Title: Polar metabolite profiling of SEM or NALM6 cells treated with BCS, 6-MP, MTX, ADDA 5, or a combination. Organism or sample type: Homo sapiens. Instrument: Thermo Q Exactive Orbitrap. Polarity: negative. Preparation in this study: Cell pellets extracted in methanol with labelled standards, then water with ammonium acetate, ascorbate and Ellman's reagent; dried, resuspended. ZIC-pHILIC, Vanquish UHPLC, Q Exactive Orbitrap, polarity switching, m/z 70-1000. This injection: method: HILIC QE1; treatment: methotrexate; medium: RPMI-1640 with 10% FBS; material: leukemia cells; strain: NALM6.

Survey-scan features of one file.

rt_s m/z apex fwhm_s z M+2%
690 319.031 5.9e5 10 - -
690 235.010 5.0e5 6 - -
690 111.020 4.5e5 16 - -
690 95.980 4.3e5 36 - -
690 141.019 3.9e5 23 - -
690 78.959 3.8e5 13 - -
690 582.981 3.8e5 13 1 -
690 174.041 3.5e5 20 - -
690 185.969 3.2e5 13 - -
692 392.904 4.0e5 5 1 18
692 244.047 3.9e5 13 - -
697 207.015 2.2e6 19 1 -
697 163.025 1.8e6 23 1 -
697 415.956 3.4e5 12 - -
703 173.009 1.1e6 23 1 -
705 110.991 3.0e6 5 - -
707 116.983 2.0e6 13 - -
707 197.977 6.2e5 11 - -
707 153.990 5.0e5 13 - -
708 105.019 3.7e6 34 - -
708 110.991 3.6e6 11 1 5
708 152.989 2.1e6 16 - -
708 80.965 1.2e6 10 - -
708 197.974 4.2e5 8 - -
708 245.972 4.0e5 4 - -
708 98.490 3.9e5 10 - -
708 154.981 3.2e5 15 - -
710 175.025 5.2e6 21 - -
710 122.991 1.9e6 15 - -
710 138.986 1.7e6 10 - -
710 136.994 1.6e6 10 - -
710 168.984 1.1e6 16 - -
710 139.994 1.1e6 20 - -
710 135.986 8.7e5 10 - -
710 198.986 7.7e5 20 - -
710 125.007 6.8e5 11 - -
710 154.997 6.5e5 11 - -
710 107.991 4.9e5 15 - -
710 124.994 3.9e5 16 - -
710 108.004 3.8e5 18 - -
710 126.986 3.6e5 18 - -
712 481.978 1.8e6 11 1 3
712 338.989 1.0e6 15 - -
712 151.994 7.8e5 13 - -
712 251.470 7.4e5 4 - -
712 382.063 4.6e5 13 - -
712 402.012 4.5e5 13 1 -
712 226.018 4.1e5 23 - -
712 219.969 3.8e5 20 - -
712 360.058 3.5e5 5 1 -
712 503.946 3.3e5 3 1 4
715 127.004 2.0e6 7 - -
715 111.009 1.9e6 29 1 -
715 76.970 4.5e5 10 - -
716 229.977 3.8e5 10 - -
716 138.020 2.2e6 104 - -
716 197.979 7.1e5 13 - -
718 73.017 1.1e6 7 - -
718 174.017 7.8e5 11 - -
718 103.004 7.8e5 11 - -
718 150.017 3.2e5 7 - -
720 88.988 4.1e6 13 - -
721 458.903 8.3e5 8 1 53
721 319.031 8.1e5 8 1 -
721 461.058 4.9e5 11 - -
721 339.057 4.2e5 11 - -
721 337.042 4.2e5 8 - -
721 304.079 3.9e5 8 - -
721 382.966 3.8e5 8 1 -
731 127.004 2.1e6 16 - -
731 73.017 6.1e5 10 - -
734 172.025 6.6e5 37 - -
736 94.981 5.7e6 54 - -
736 135.030 5.4e6 49 - -
736 88.988 3.7e6 15 - -
736 315.995 1.0e6 7 1 -
752 88.988 3.5e6 70 - -
752 129.020 3.3e6 34 - -
752 361.042 3.1e6 18 1 3
752 315.995 8.3e5 18 1 -
752 141.019 6.0e5 21 - -
756 521.985 9.2e5 16 - -
756 337.042 9.1e5 10 1 -
756 73.017 6.1e5 21 - -
756 174.017 4.3e5 18 - -
756 312.037 4.0e5 18 - -
756 219.015 3.9e5 16 - -
756 229.959 3.5e5 16 - -
757 189.004 5.8e6 18 1 2
764 347.026 2.0e6 16 1 3
764 437.031 4.4e5 16 1 -
767 187.966 1.3e6 15 1 -
767 143.976 1.0e6 20 - -
769 155.018 5.8e5 56 1 -
772 199.008 2.1e6 56 - -
772 332.063 4.1e5 15 1 -
778 129.020 2.6e6 33 - -
783 135.030 4.2e6 123 - -
783 127.004 3.2e6 36 - -
783 337.042 5.2e5 13 - -
783 124.017 3.8e5 51 - -
795 595.994 4.2e5 18 1 9
805 289.021 3.8e6 10 1 2
810 129.020 1.8e6 7 - -
810 289.002 8.1e5 3 - -
810 159.528 7.5e5 13 2 -
810 335.063 4.0e5 16 1 -
810 304.996 3.5e5 4 - -
811 240.052 1.5e6 12 1 -
811 110.025 1.0e6 85 1 -
811 216.052 9.3e5 13 1 -
811 342.045 7.0e5 13 1 2
811 172.062 3.2e5 13 - -
814 538.954 4.8e5 24 1 12
826 88.988 1.9e6 16 - -
826 73.017 6.9e5 7 - -
826 103.004 6.7e5 7 - -
826 174.017 4.6e5 7 - -
831 319.013 8.3e5 29 - -
831 335.009 7.9e5 13 1 -
831 347.026 7.1e5 18 1 4
846 88.988 1.6e6 15 - -
846 173.105 1.5e6 25 1 -
846 73.017 6.4e5 10 - -
846 183.113 5.0e5 25 - -
846 131.083 3.7e5 25 - -
852 127.004 9.5e5 11 - -
859 88.988 1.7e6 5 - -
860 73.017 6.4e5 10 - -
864 127.004 1.0e6 7 - -
867 170.010 1.5e6 87 - -
867 229.977 1.4e6 38 1 5
867 185.987 9.9e5 46 - -
877 127.004 1.0e6 11 - -
878 251.016 5.7e5 51 - -
888 175.025 2.2e6 49 - -
888 111.009 9.6e5 16 1 -
890 94.981 5.0e6 54 - -
890 129.020 2.4e6 82 - -
890 127.004 1.2e6 16 - -
890 101.025 8.0e5 90 - -
890 89.025 7.6e5 51 - -
890 257.982 7.1e5 3 1 8
890 117.019 6.9e5 31 - -
890 295.886 3.5e5 18 1 72
892 80.965 8.4e5 20 - -
901 214.000 3.9e6 80 - -
901 381.971 1.2e6 28 1 -
901 127.004 1.0e6 8 - -
901 390.032 5.3e5 16 1 -
910 127.004 1.3e6 33 - -
911 426.955 1.2e6 23 - -
911 99.009 8.7e5 62 - -
912 378.989 3.0e6 17 1 5
913 291.009 3.6e5 26 1 9
915 322.981 6.7e5 20 - -
918 212.974 3.2e5 23 - -
919 94.981 5.4e6 7 - -
919 88.988 1.7e6 8 - -
919 80.965 8.3e5 7 - -
919 103.004 6.5e5 16 - -
926 89.025 7.7e5 21 - -
936 138.020 2.2e6 46 - -
938 115.004 1.7e6 92 1 -
938 103.004 1.1e6 36 - -
938 174.017 7.0e5 46 - -
938 76.988 5.5e5 33 - -
938 150.017 3.9e5 46 - -
938 144.007 3.2e5 35 - -
942 94.981 5.2e6 23 - -
942 127.004 1.3e6 48 - -
942 75.009 8.6e5 48 - -
942 117.019 6.6e5 8 - -
942 251.016 5.4e5 30 1 -
944 257.982 4.3e5 12 1 9
946 129.020 2.8e6 67 - -
946 88.988 2.2e6 25 1 -
946 111.009 9.0e5 49 1 -
961 94.981 4.2e6 12 - -
961 136.041 1.1e6 197 - -
961 779.959 4.6e5 30 1 22
962 363.978 4.7e6 10 1 5
962 389.476 9.5e5 23 2 -
964 254.016 3.2e5 5 - -
965 101.025 9.7e5 118 - -
965 117.019 8.4e5 35 - -
967 73.017 1.7e6 10 - -
979 135.030 5.0e6 85 - -
980 88.988 2.3e6 35 1 -
980 88.004 1.3e6 104 - -
997 127.004 1.1e6 20 - -
1002 76.988 5.8e5 8 - -
1005 135.030 5.5e6 38 - -
1005 306.986 3.1e6 16 1 9
1005 129.020 2.8e6 38 - -
1005 138.020 2.6e6 86 - -
1005 175.025 2.5e6 28 - -
1005 88.988 2.3e6 35 - -
1005 194.906 2.2e6 8 - -
1005 335.017 2.0e6 7 1 9
1005 116.929 1.7e6 8 - -
1005 425.972 1.6e6 11 1 8
1005 170.010 1.4e6 25 1 -
1005 401.960 1.2e6 9 1 8
1005 191.020 6.1e5 10 - -
1005 251.016 5.8e5 8 1 -
1005 272.884 5.4e5 7 - -
1005 257.982 5.4e5 6 1 -
1005 158.976 4.9e5 10 - -
1005 100.986 3.4e5 16 - -
1007 172.958 1.5e6 28 - -
1007 154.948 6.5e5 21 - -
1007 232.925 4.9e5 12 - -
1007 268.977 3.6e5 16 1 -
1020 174.017 4.2e5 25 - -
1023 129.020 1.5e6 8 - -
1023 88.004 7.4e5 8 - -
1023 232.925 5.0e5 4 - -
1023 363.978 4.8e5 5 - -
1023 410.961 4.2e5 5 - -
1023 268.977 3.5e5 5 - -
1028 335.017 1.4e6 10 - -
1031 116.929 1.3e6 10 - -
1033 88.988 2.0e6 18 - -
1033 272.884 4.5e5 9 - -
1033 251.016 4.2e5 16 1 -
1033 257.982 3.4e5 10 1 11
1038 115.004 9.3e5 8 - -
1039 127.004 1.1e6 7 - -
1039 75.009 8.7e5 58 - -
1048 232.925 3.8e5 4 - -
